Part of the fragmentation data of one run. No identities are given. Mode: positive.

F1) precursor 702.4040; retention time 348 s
mz,intensity
333.176,100
474.258,17
277.215,16
334.182,13
180.098,12
187.145,10
357.273,10
198.117,9
446.258,8
406.237,8
371.116,7
120.083,7
133.098,7
231.164,7
177.044,7
181.061,7
202.072,7
643.325,6
158.123,6
387.183,6
268.162,6
396.265,6
259.149,6
171.107,6
538.314,6
121.100,6
475.224,6
248.125,6

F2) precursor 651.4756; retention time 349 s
mz,intensity
337.229,100
335.214,36
338.234,30
336.222,9
338.204,6
175.109,6
339.242,6
241.179,5

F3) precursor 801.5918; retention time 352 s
mz,intensity
413.263,100
391.281,59
373.270,26
392.284,18
414.265,15
355.260,13
374.275,8
357.276,6

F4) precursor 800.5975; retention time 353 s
mz,intensity
413.264,100
391.284,78
373.272,60
355.261,31
392.284,27
414.266,19
374.275,17
309.256,14
357.276,13
407.237,13
356.268,7
177.054,6
358.279,6
413.189,6
408.241,6
233.164,5
337.255,4

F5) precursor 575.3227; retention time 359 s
mz,intensity
271.179,100
299.172,34
272.176,18
319.180,18
172.114,14
300.185,11
153.050,10
177.054,10
206.091,10
347.173,10
173.118,9
166.062,8
132.073,7
116.069,7
191.084,7
302.006,7
249.155,6
120.073,6
573.306,6
147.114,6
158.097,6
170.154,6
265.188,6
235.196,6
155.016,5
461.241,5
231.167,5
163.118,5

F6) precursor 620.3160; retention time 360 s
mz,intensity
230.040,100
620.317,52
540.004,35
413.264,24
477.983,16
231.047,12
558.024,12
393.967,11
475.990,8
208.063,8
414.263,6
415.967,6
455.984,6
353.953,5
356.266,5
289.936,5
209.064,4

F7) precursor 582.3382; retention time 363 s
mz,intensity
146.057,100
192.065,46
162.054,43
190.049,37
174.054,24
208.059,22
355.260,21
147.062,16
175.057,9
337.243,9
247.165,9
188.071,8
145.099,7
147.116,7
191.050,7
356.266,7
159.115,5
214.162,5
209.061,5
163.060,5
338.255,4
192.032,4
215.176,4
193.073,4

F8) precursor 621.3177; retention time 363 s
mz,intensity
230.040,100
540.000,28
413.263,26
231.042,11
558.013,10
621.318,9
477.981,9
393.969,6
475.989,6
415.971,5
414.265,5
455.987,4

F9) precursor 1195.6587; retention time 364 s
mz,intensity
208.058,100
598.332,15
580.326,14
355.259,13
209.062,8
599.332,8
581.328,6
356.260,5

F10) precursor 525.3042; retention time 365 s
mz,intensity
184.074,100
269.163,23
185.076,11
270.164,6
297.153,6
177.051,6
321.253,4

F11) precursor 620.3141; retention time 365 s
mz,intensity
230.041,100
540.002,63
620.315,33
477.987,25
413.263,22
558.016,21
231.046,16
455.990,11
413.975,9
475.992,8
393.970,7
331.951,6
208.058,6
414.264,6
559.008,5
457.983,5
415.969,4
541.009,4

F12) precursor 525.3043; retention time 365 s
mz,intensity
184.073,100
269.162,18
185.079,11
339.263,9
150.057,7
116.069,6
297.164,6
321.251,6
147.119,5

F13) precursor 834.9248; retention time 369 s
mz,intensity
441.258,100
440.275,38
299.255,27
442.262,24
229.045,17
300.258,13
173.024,10
416.277,7
368.228,6
443.274,6
359.214,6
441.324,5
439.257,5
359.287,5
269.249,5
362.149,5
443.244,5
243.103,4
357.281,4
731.324,4
335.203,4
445.316,4
386.200,4
415.301,4
587.292,4

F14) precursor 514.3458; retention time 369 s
mz,intensity
184.072,100
104.107,18
514.353,15
125.000,8
124.041,7
123.055,6
357.279,6
91.053,4
105.066,4
194.115,4
95.082,4

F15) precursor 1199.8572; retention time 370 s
mz,intensity
415.280,100
807.571,82
808.575,44
416.284,26
809.578,12
433.291,8
410.324,6
786.592,4
785.589,4

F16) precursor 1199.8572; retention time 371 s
mz,intensity
415.278,100
807.568,82
808.571,44
416.281,26
809.575,11
433.288,10
410.323,5
417.283,4
786.592,4

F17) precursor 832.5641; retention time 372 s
mz,intensity
440.272,100
299.255,72
422.264,32
441.276,26
300.261,18
379.220,10
229.046,7
438.354,7
155.008,7
423.268,5
442.275,5

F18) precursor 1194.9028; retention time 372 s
mz,intensity
415.279,100
410.322,81
807.569,76
785.587,58
357.276,29
786.590,26
411.326,20
375.286,17
433.289,10
808.571,8
787.593,7
358.279,7
376.288,7
416.284,5

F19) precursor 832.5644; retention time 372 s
mz,intensity
440.276,100
299.256,56
422.265,21
441.279,20
300.259,12
379.223,6
216.062,6
423.268,4
438.356,4

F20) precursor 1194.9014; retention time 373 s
mz,intensity
415.279,100
807.570,64
410.322,61
785.587,40
357.275,30
786.590,25
411.328,21
375.287,19
358.279,8
433.291,8
808.575,7
416.284,7
787.588,5
413.263,5
376.290,4

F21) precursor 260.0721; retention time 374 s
mz,intensity
203.036,100
216.045,77
245.046,74
230.026,56
159.065,45
175.044,43
130.062,37
158.059,31
174.035,24
217.049,19
170.058,18
246.054,17
204.046,17
184.075,16
202.027,15
212.065,15
200.068,15
187.022,13
231.028,12
142.064,11
247.045,11
201.033,11
172.073,10
115.051,10
218.052,10
130.026,9
169.055,9
143.072,9

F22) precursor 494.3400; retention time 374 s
mz,intensity
184.071,100
123.043,36
333.238,31
494.334,20
104.104,19
334.239,14
185.077,11
125.001,11
311.251,8
144.093,7
85.030,6
149.092,6
163.072,5
118.087,5
189.101,5
233.150,4
375.154,4
221.154,4

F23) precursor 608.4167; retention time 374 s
mz,intensity
357.275,100
358.278,26
449.258,13
175.146,9
608.422,9
359.283,8
177.053,7
261.182,6
211.143,6
340.270,6
215.179,5
431.233,5
265.208,5
227.122,5
321.254,5
135.079,4
391.214,4
467.271,4
412.280,4
449.209,4
251.190,4
403.280,4
208.063,4
259.193,4

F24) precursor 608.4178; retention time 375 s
mz,intensity
357.277,100
358.277,38
449.258,28
403.265,11
275.197,9
229.194,8
277.211,7
339.266,7
608.424,7
591.313,6
195.130,6
391.166,6
606.357,6
429.240,6
251.129,6
295.156,6
447.270,6
321.197,5
355.265,5
376.291,5
217.093,5
141.092,5
259.993,5
452.288,5
237.184,5
244.045,5
431.253,5
437.245,5

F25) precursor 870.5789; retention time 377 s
mz,intensity
337.270,100
357.274,25
478.300,22
338.268,21
479.283,10
482.323,9
425.323,9
216.066,8
481.291,8
373.127,8
497.327,7
126.019,7
300.146,7
415.279,7
229.197,6
440.364,6
473.377,6
195.137,6
395.149,6
245.161,6
365.257,6
243.208,5
373.281,5
182.091,5
227.077,5
306.271,5
393.269,5
339.268,5

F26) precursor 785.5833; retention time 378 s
mz,intensity
393.257,100
357.277,85
358.279,36
394.259,20
355.256,17
375.289,11
116.071,9
181.126,8
339.272,6
135.111,6
391.208,5
340.279,5
391.248,5
592.794,5
413.261,5
229.151,5
149.134,5
432.199,5
139.077,4
221.123,4
329.124,4
449.310,4
149.093,4
357.142,4
196.140,4
145.052,4
620.300,4

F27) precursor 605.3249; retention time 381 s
mz,intensity
214.046,100
413.263,31
605.326,14
215.049,12

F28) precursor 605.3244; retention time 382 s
mz,intensity
214.044,100
413.266,23
215.048,11
605.324,9
414.265,8

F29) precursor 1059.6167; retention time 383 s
mz,intensity
478.290,100
479.295,27
482.328,18
337.267,15
192.069,9
460.288,7
461.283,7
480.293,6
528.379,6
604.316,5
184.072,4
306.276,4
520.343,4
605.338,4

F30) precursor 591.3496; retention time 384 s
mz,intensity
335.211,100
222.126,61
188.139,30
363.196,25
336.208,21
116.070,17
223.129,10
285.079,7
277.083,7
364.201,7
239.099,7
589.335,6
297.079,6
343.163,6
180.100,5
177.052,5
365.205,5
130.065,5
214.042,5
510.330,4
203.087,4
189.152,4
149.087,4
229.153,4
211.161,4

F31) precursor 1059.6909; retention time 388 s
mz,intensity
520.337,100
521.340,27
542.318,20
543.333,8
522.340,7
184.069,4
104.107,4

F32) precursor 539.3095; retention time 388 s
mz,intensity
483.245,100
166.084,49
504.342,48
104.106,42
339.264,25
505.349,17
321.257,11
484.252,9
120.077,8
340.272,7
522.354,7
146.981,6
248.126,6
229.158,5
86.097,5
215.177,4

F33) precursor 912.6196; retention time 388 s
mz,intensity
520.338,100
521.342,28
542.325,27
104.105,23
483.246,13
543.328,11
244.129,9
184.073,8
502.320,6
484.251,4
542.258,4
107.044,4
522.337,4

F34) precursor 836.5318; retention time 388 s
mz,intensity
542.317,100
104.105,33
483.244,29
543.324,29
484.249,8
544.319,7
521.318,7
520.329,6
293.215,5
324.174,5
444.179,4
485.247,4
542.226,4

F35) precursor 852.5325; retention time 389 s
mz,intensity
542.315,100
483.247,51
543.318,45
104.107,31
484.249,16
184.059,11
544.323,9
391.237,9
520.328,8
483.163,8
87.026,8
275.199,7
481.326,7
439.270,7
655.342,7
149.137,6
86.080,6
155.031,6
117.066,6
155.123,6
555.308,6
358.266,5
197.137,5
244.121,5
173.099,5
308.107,5
312.165,5
689.411,5

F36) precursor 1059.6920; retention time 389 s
mz,intensity
520.334,100
542.319,22
521.331,20
104.106,16
184.074,8
522.351,8
543.325,7
544.325,6
483.246,6
565.275,5
749.383,5
354.262,4

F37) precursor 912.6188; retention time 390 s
mz,intensity
520.339,100
542.311,25
521.342,24
184.070,14
104.108,12
483.239,10
522.331,9
244.124,8
543.318,7
463.250,6
69.879,6
483.202,5
215.137,5
399.123,5
226.113,5
395.256,5
261.144,5
299.126,5
315.290,4
728.403,4
806.990,4
760.311,4
517.631,4
701.470,4
387.226,4
756.448,4
397.215,4

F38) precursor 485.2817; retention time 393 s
mz,intensity
313.271,100
314.273,15
109.102,12
155.010,11
98.982,11
173.024,9
483.303,6
232.153,5
96.089,5
145.093,4
233.146,4
85.100,4
151.114,4

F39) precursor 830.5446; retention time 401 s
mz,intensity
518.318,100
459.243,39
519.322,26
104.107,26
460.251,9
520.320,4

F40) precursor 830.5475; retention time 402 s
mz,intensity
518.317,100
104.106,38
519.320,32
459.246,27
460.247,14
520.315,5
367.328,5

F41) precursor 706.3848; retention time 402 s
mz,intensity
706.383,100
703.409,11
393.256,8
215.126,7
334.193,6
93.074,6
274.131,5
349.229,5
219.172,5
187.157,5
214.150,5
319.229,5
201.040,5
583.432,4
127.074,4
194.117,4
214.123,4
301.143,4
367.314,4
312.177,4
535.230,4

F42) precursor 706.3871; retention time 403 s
mz,intensity
706.386,100
393.267,16
685.419,6
98.968,6
496.314,6
192.112,6
313.214,6
133.069,6
191.102,6
392.259,5
358.286,5
395.226,5
629.167,5
365.168,5
173.111,5
550.254,5
329.173,5
244.129,5
337.157,5
573.332,5
439.242,5
152.152,5
322.151,5
413.269,5
423.695,5

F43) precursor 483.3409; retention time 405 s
mz,intensity
483.343,100
339.286,22
313.271,14
149.092,7
340.288,7
149.063,7
109.093,7
242.126,6
110.060,5
305.246,5
133.102,5
184.068,5
134.112,5
145.023,5
302.181,5
218.075,4
287.230,4
161.131,4
287.203,4
369.060,4
433.331,4

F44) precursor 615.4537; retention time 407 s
mz,intensity
319.221,100
301.213,16
320.227,16
318.219,6
91.054,6
301.187,5
277.092,5
317.207,5

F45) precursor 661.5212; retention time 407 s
mz,intensity
279.230,100
297.239,21
280.230,19
261.218,18
243.204,14
224.178,9
95.083,9
137.133,8
177.163,8
181.127,7
135.111,7
165.126,7
173.120,7
193.119,6
179.147,6
211.110,6
68.085,6
191.139,6
91.047,5
333.205,5
339.180,5
484.222,5
208.001,5
96.090,5
147.108,5
81.070,5
107.085,5
599.281,5

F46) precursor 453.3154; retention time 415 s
mz,intensity
453.311,100
115.037,23
187.148,12
189.160,10
149.094,9
123.083,7
177.088,7
281.186,7
451.311,7
310.954,7
120.079,6
137.059,6
171.006,6
179.070,6
97.070,6
177.135,6
161.139,6
221.100,6
231.120,6
179.092,6
235.170,6
166.118,5
151.071,5
180.077,5
325.250,5

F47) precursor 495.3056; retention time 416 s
mz,intensity
155.010,100
98.983,78
184.073,56
104.104,10
173.019,8
123.116,6
313.268,6
353.269,5
79.059,5
177.047,4
350.748,4

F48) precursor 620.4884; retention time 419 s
mz,intensity
321.237,100
322.242,24
540.001,11
477.983,7

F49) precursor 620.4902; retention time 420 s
mz,intensity
321.237,100
540.000,23
322.239,18
477.986,7
317.204,6
318.207,5
393.965,5
558.015,5
475.991,4

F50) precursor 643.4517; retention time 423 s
mz,intensity
349.233,100
317.206,21
350.236,10
349.180,8
277.216,7
351.247,7
111.075,5
123.048,5
643.444,5
135.041,4
343.220,4
352.271,4
95.081,4
318.222,4
345.217,4

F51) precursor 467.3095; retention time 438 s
mz,intensity
467.310,100
317.244,72
318.250,11
193.118,9
262.182,7
226.116,6
227.108,5
149.134,5
179.145,5
91.055,5
213.041,4
195.127,4
190.103,4
89.061,3
177.127,3
213.104,3
186.059,3
204.185,3
121.098,3
136.079,3
149.095,3

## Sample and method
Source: Mus musculus
Mass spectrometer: maXis
Preparation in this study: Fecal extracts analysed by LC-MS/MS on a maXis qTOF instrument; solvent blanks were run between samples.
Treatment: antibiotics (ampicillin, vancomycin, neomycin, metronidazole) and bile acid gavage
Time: before antibiotics
Material: feces
Method: maXis qTOF, LC-MS/MS
Data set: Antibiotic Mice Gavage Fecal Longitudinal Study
